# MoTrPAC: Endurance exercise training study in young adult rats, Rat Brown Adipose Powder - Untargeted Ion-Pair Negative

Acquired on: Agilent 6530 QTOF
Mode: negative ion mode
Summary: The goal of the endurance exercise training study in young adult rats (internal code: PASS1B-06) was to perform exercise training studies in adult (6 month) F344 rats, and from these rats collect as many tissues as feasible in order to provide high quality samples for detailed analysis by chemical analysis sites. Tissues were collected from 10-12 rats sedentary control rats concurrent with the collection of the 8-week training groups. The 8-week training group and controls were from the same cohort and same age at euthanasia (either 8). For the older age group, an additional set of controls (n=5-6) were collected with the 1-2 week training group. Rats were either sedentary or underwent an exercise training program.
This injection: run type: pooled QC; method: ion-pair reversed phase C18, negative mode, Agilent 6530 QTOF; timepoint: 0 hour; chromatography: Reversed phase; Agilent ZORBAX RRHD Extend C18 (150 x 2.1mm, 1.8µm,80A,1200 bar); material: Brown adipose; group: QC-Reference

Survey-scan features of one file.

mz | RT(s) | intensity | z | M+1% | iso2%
374.926 | 162 | 2.7e3 | - | - | -
432.953 | 162 | 2.2e3 | - | - | -
514.957 | 162 | 2.2e3 | - | - | -
370.922 | 162 | 2.1e3 | - | - | -
421.002 | 162 | 2.0e3 | - | - | -
496.987 | 162 | 1.9e3 | - | - | -
528.904 | 162 | 1.8e3 | - | - | -
338.999 | 165 | 2.4e3 | - | - | -
436.074 | 165 | 1.8e3 | - | - | -
1079.943 | 175 | 6.6e3 | - | - | -
805.987 | 175 | 5.4e3 | - | - | -
1035.935 | 175 | 3.9e3 | - | - | -
1062.016 | 175 | 3.9e3 | - | - | -
965.999 | 175 | 3.4e3 | - | - | -
1155.979 | 175 | 2.2e3 | - | - | -
440.970 | 178 | 2.3e3 | - | - | -
350.954 | 179 | 1.9e3 | - | - | -
211.063 | 180 | 2.2e3 | - | - | -
327.005 | 181 | 3.8e3 | - | - | -
409.007 | 182 | 2.6e3 | - | - | -
387.025 | 182 | 2.3e3 | - | - | -
305.022 | 183 | 5.8e3 | - | - | -
287.050 | 183 | 4.4e3 | - | - | -
369.052 | 183 | 3.2e3 | - | - | -
276.941 | 188 | 2.2e3 | - | - | -
656.948 | 189 | 2.4e3 | - | - | -
376.920 | 190 | 2.6e3 | - | - | -
429.949 | 192 | 3.8e3 | - | - | -
100.933 | 192 | 2.3e3 | - | - | -
218.853 | 192 | 2.0e3 | - | - | -
598.957 | 193 | 3.9e3 | - | - | -
217.854 | 193 | 3.6e3 | - | - | -
476.962 | 193 | 3.1e3 | - | - | -
472.864 | 193 | 2.3e3 | - | - | -
574.948 | 194 | 3.6e3 | - | - | -
534.922 | 194 | 3.1e3 | - | - | -
576.938 | 194 | 3.0e3 | - | - | -
531.917 | 194 | 2.4e3 | - | - | -
358.961 | 194 | 2.1e3 | - | - | -
472.870 | 194 | 1.8e3 | - | - | -
552.884 | 195 | 2.3e3 | 1 | 50 | -
296.095 | 195 | 2.3e3 | - | - | -
532.924 | 195 | 2.1e3 | - | - | -
580.986 | 196 | 3.3e3 | - | - | -
372.888 | 196 | 2.1e3 | - | - | -
416.979 | 197 | 4.3e3 | - | - | -
511.951 | 197 | 3.2e3 | - | - | -
452.919 | 197 | 2.5e3 | - | - | -
450.922 | 197 | 2.3e3 | - | - | -
554.871 | 197 | 2.2e3 | - | - | -
440.967 | 198 | 3.1e3 | - | - | -
522.971 | 198 | 2.5e3 | - | - | -
436.948 | 199 | 2.6e3 | - | - | -
370.921 | 199 | 2.4e3 | - | - | -
536.913 | 199 | 2.1e3 | - | - | -
652.920 | 199 | 1.8e3 | - | - | -
612.908 | 199 | 1.8e3 | - | - | -
529.923 | 200 | 3.4e3 | - | - | -
554.875 | 200 | 2.5e3 | - | - | -
692.917 | 200 | 2.2e3 | - | - | -
516.955 | 201 | 6.1e3 | 1 | 30 | -
435.964 | 201 | 3.1e3 | - | - | -
592.938 | 201 | 2.9e3 | - | - | -
368.919 | 201 | 2.9e3 | - | - | -
640.953 | 201 | 1.8e3 | - | - | -
498.983 | 202 | 6.2e3 | - | - | -
422.997 | 202 | 6.1e3 | - | - | -
658.932 | 202 | 2.0e3 | - | - | -
340.994 | 203 | 5.2e3 | - | - | -
505.000 | 203 | 3.2e3 | - | - | -
616.924 | 203 | 2.7e3 | 1 | 40 | -
334.977 | 204 | 3.0e3 | - | - | -
472.863 | 204 | 2.5e3 | - | - | -
524.972 | 204 | 1.8e3 | - | - | -
540.924 | 205 | 1.9e3 | - | - | -
471.938 | 205 | 1.8e3 | - | - | -
540.971 | 206 | 2.4e3 | - | - | -
176.988 | 207 | 2.1e3 | - | - | -
452.923 | 209 | 2.4e3 | - | - | -
390.859 | 210 | 2.7e3 | - | - | -
610.910 | 211 | 2.0e3 | - | - | -
532.916 | 212 | 2.2e3 | - | - | -
199.851 | 213 | 2.1e3 | - | - | -
230.871 | 213 | 2.1e3 | - | - | -
552.881 | 213 | 1.9e3 | - | - | -
528.907 | 213 | 1.9e3 | - | - | -
390.963 | 213 | 1.9e3 | - | - | -
410.938 | 214 | 2.8e3 | - | - | -
518.951 | 214 | 2.6e3 | - | - | -
492.945 | 214 | 2.6e3 | - | - | -
352.948 | 214 | 2.5e3 | - | - | -
447.920 | 215 | 3.2e3 | 1 | 29 | 65
202.988 | 215 | 1.8e3 | - | - | -
347.946 | 216 | 3.2e3 | - | - | -
234.865 | 216 | 2.6e3 | - | - | -
232.975 | 216 | 2.5e3 | - | - | -
550.884 | 216 | 2.3e3 | - | - | -
412.933 | 218 | 2.4e3 | - | - | -
616.934 | 218 | 2.4e3 | - | - | -
605.911 | 218 | 2.0e3 | - | - | -
656.958 | 218 | 1.8e3 | - | - | -
593.950 | 219 | 2.0e3 | - | - | -
656.944 | 219 | 1.8e3 | 1 | 58 | 92
349.077 | 220 | 5.4e3 | - | - | -
507.065 | 220 | 2.9e3 | - | - | -
383.014 | 220 | 2.7e3 | - | - | -
465.019 | 220 | 2.3e3 | - | - | -
251.974 | 220 | 2.3e3 | - | - | -
500.950 | 220 | 1.9e3 | - | - | -
431.080 | 220 | 1.8e3 | - | - | -
443.035 | 221 | 4.2e3 | - | - | -
425.063 | 221 | 4.1e3 | - | - | -
535.155 | 221 | 3.6e3 | 1 | 33 | -
440.029 | 221 | 2.5e3 | - | - | -
385.010 | 221 | 2.4e3 | - | - | -
445.032 | 221 | 2.3e3 | - | - | -
455.995 | 221 | 1.8e3 | - | - | -
366.999 | 223 | 3.5e3 | - | - | -
436.109 | 224 | 4.2e3 | - | - | -
261.986 | 224 | 2.9e3 | - | - | -
285.964 | 224 | 2.0e3 | - | - | -
414.126 | 225 | 6.7e3 | 1 | 28 | -
337.063 | 225 | 6.0e3 | 1 | 19 | -
151.062 | 225 | 3.5e3 | - | - | -
537.027 | 225 | 3.0e3 | - | - | -
246.973 | 225 | 2.5e3 | - | - | -
500.080 | 225 | 2.4e3 | - | - | -
353.028 | 226 | 6.0e3 | 1 | 35 | -
168.027 | 226 | 4.5e3 | - | - | -
183.971 | 226 | 4.5e3 | - | - | -
320.097 | 226 | 3.8e3 | - | - | -
115.921 | 226 | 2.7e3 | - | - | -
723.031 | 226 | 2.6e3 | 1 | 37 | 85
540.034 | 226 | 2.4e3 | 1 | 44 | 75
258.979 | 226 | 2.3e3 | - | - | -
538.029 | 226 | 2.3e3 | - | - | -
215.961 | 226 | 2.2e3 | - | - | -
722.027 | 226 | 1.8e3 | - | - | -
706.062 | 226 | 1.8e3 | - | - | -
346.010 | 227 | 7.3e3 | 1 | 35 | -
515.045 | 227 | 5.0e3 | 1 | 45 | -
102.056 | 227 | 3.8e3 | - | - | -
522.062 | 227 | 3.4e3 | - | - | -
214.989 | 227 | 2.3e3 | - | - | -
700.046 | 227 | 2.2e3 | 1 | 58 | -
718.019 | 227 | 2.1e3 | 1 | 46 | 62
201.980 | 227 | 2.0e3 | - | - | -
128.035 | 227 | 2.0e3 | - | - | -
371.001 | 228 | 4.9e3 | 1 | 16 | 56
359.045 | 228 | 2.9e3 | - | - | -
534.019 | 228 | 1.9e3 | - | - | -
244.014 | 229 | 2.3e3 | - | - | -
343.990 | 229 | 1.9e3 | - | - | -
326.017 | 230 | 2.2e3 | - | - | -
425.991 | 230 | 2.1e3 | - | - | -
117.929 | 231 | 4.2e3 | - | - | -
408.019 | 231 | 2.3e3 | - | - | -
501.978 | 231 | 1.9e3 | - | - | -
114.935 | 233 | 2.7e3 | - | - | -
134.894 | 234 | 3.0e3 | - | - | -
535.154 | 235 | 4.5e3 | 1 | 36 | -
383.014 | 235 | 2.9e3 | - | - | -
547.016 | 235 | 2.0e3 | - | - | -
349.077 | 236 | 5.7e3 | - | - | -
130.944 | 236 | 5.6e3 | - | - | -
443.035 | 236 | 4.5e3 | 1 | 23 | 44
440.027 | 236 | 3.0e3 | 1 | 39 | -
507.066 | 236 | 2.9e3 | - | - | -
406.991 | 236 | 2.4e3 | - | - | -
358.965 | 236 | 1.8e3 | - | - | -
425.063 | 237 | 4.4e3 | 1 | 29 | -
340.994 | 237 | 4.3e3 | - | - | -
465.016 | 237 | 2.0e3 | - | - | -
500.952 | 238 | 2.0e3 | - | - | -
482.982 | 239 | 2.9e3 | - | - | -
373.990 | 239 | 2.3e3 | - | - | -
387.026 | 239 | 1.8e3 | - | - | -
400.979 | 240 | 2.9e3 | - | - | -
505.000 | 240 | 2.6e3 | - | - | -
510.935 | 240 | 2.5e3 | - | - | -
558.965 | 240 | 2.3e3 | - | - | -
658.934 | 240 | 2.3e3 | - | - | -
600.956 | 240 | 2.2e3 | - | - | -
616.935 | 240 | 2.2e3 | - | - | -
517.965 | 240 | 2.0e3 | - | - | -
422.930 | 240 | 1.9e3 | - | - | -
235.978 | 240 | 1.8e3 | - | - | -
434.951 | 241 | 4.3e3 | - | - | -
522.970 | 241 | 2.1e3 | - | - | -
452.928 | 241 | 1.8e3 | - | - | -
218.006 | 242 | 2.0e3 | - | - | -
334.977 | 243 | 2.8e3 | - | - | -
550.886 | 243 | 2.1e3 | - | - | -
349.939 | 243 | 2.1e3 | - | - | -
580.984 | 244 | 2.7e3 | - | - | -
613.915 | 244 | 2.4e3 | - | - | -
381.009 | 245 | 6.3e3 | - | - | -
480.985 | 245 | 5.4e3 | - | - | -
498.983 | 245 | 4.9e3 | - | - | -
452.920 | 245 | 2.5e3 | - | - | -
